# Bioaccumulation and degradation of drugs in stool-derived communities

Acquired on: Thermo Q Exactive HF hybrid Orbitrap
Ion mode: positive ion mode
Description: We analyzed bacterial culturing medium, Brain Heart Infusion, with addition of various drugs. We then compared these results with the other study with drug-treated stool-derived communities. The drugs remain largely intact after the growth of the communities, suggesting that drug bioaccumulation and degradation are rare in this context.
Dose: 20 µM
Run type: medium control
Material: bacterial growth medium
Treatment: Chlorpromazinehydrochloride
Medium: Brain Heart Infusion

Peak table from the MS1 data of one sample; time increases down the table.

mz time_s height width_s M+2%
631.3199 131 1.9e6 2 -
581.3659 131 1.7e6 3 -
657.3972 131 1.6e6 2 -
282.1563 131 1.6e6 3 -
229.1548 131 1.5e6 4 -
399.2599 131 1.3e6 6 -
173.1285 131 1.2e6 4 -
433.2446 131 9.4e5 4 -
422.2400 131 8.8e5 3 -
732.4660 131 8.4e5 2 -
413.2757 131 7.9e5 5 -
616.3818 131 6.7e5 2 -
498.3286 131 5.0e5 4 -
401.2183 131 4.4e5 3 -
414.1874 131 4.0e5 4 -
122.8198 131 3.8e5 2 -
425.2758 131 3.7e5 4 -
408.2483 131 3.7e5 3 -
362.2080 131 4.3e6 3 -
276.1708 131 4.0e6 2 -
221.1034 131 2.2e6 3 -
145.0972 131 3.5e5 3 -
393.2358 132 3.3e6 2 -
638.3872 132 2.2e6 2 -
259.1653 132 1.1e6 2 -
225.1598 132 1.0e6 3 -
305.1497 132 9.5e5 3 -
602.3661 132 8.8e5 3 -
315.1915 132 8.1e5 3 -
399.2732 132 6.7e5 2 -
401.2763 132 6.4e5 3 -
289.2235 132 6.1e5 2 -
60.5459 132 5.5e5 3 -
60.5469 132 4.3e5 3 -
314.1487 132 4.0e5 5 -
243.1834 132 3.8e5 3 -
336.1380 132 3.7e5 3 -
220.1082 132 3.7e5 4 -
243.1342 132 3.4e5 5 -
455.2615 132 4.6e6 2 -
213.1234 132 4.4e6 3 -
229.0641 132 4.0e6 2 -
207.0877 132 3.5e6 2 -
115.0868 132 3.2e6 2 -
360.1949 132 3.1e6 8 -
303.1061 132 2.1e6 2 -
376.1603 132 2.0e6 2 -
153.0540 132 1.8e6 2 -
181.0971 132 1.7e6 3 -
236.1758 132 1.5e6 2 -
378.1659 132 1.4e6 2 -
548.2577 132 1.3e6 2 -
210.1601 132 1.3e6 2 -
461.3334 132 1.3e6 2 -
346.2339 132 1.2e6 4 -
547.2977 132 1.2e6 2 -
491.2330 132 1.1e6 3 -
308.1266 132 9.9e5 2 -
414.2349 132 9.3e5 2 -
351.2023 132 8.6e5 2 -
618.3604 132 8.6e5 2 -
441.2233 132 8.2e5 4 -
441.2456 132 8.0e5 1 -
210.1352 132 8.0e5 2 -
182.0717 132 7.9e5 2 -
170.0923 132 7.6e5 2 -
99.3006 132 7.4e5 2 -
321.1446 132 6.8e5 2 -
477.2706 132 6.7e5 3 -
379.1977 132 6.6e5 2 -
182.0811 132 6.5e5 4 -
349.1757 132 6.2e5 3 -
419.1900 132 6.1e5 2 -
240.1229 132 5.9e5 3 -
519.2925 132 5.6e5 2 -
62.0357 132 5.6e5 2 -
317.1706 132 5.2e5 3 -
724.3987 132 5.1e5 2 -
99.3027 132 5.1e5 2 -
264.2436 132 4.8e5 2 -
228.0689 132 4.8e5 2 -
170.0812 132 4.8e5 4 -
219.1240 132 4.6e5 2 -
720.3808 132 4.6e5 2 -
507.2087 132 4.5e5 5 -
282.1814 132 4.4e5 3 -
339.1663 132 4.0e5 2 -
359.1465 132 3.5e5 4 -
788.4907 132 3.4e5 2 -
251.1139 132 3.7e6 2 -
185.1284 132 2.4e6 2 -
239.1390 132 2.0e6 2 -
240.1707 132 1.7e6 2 -
604.3454 132 1.7e6 2 -
271.1652 132 1.5e6 2 -
258.1086 132 1.5e6 2 -
335.1457 132 1.5e6 2 -
268.1039 132 1.3e6 2 -
209.1285 132 1.3e6 6 -
225.0870 132 1.2e6 2 -
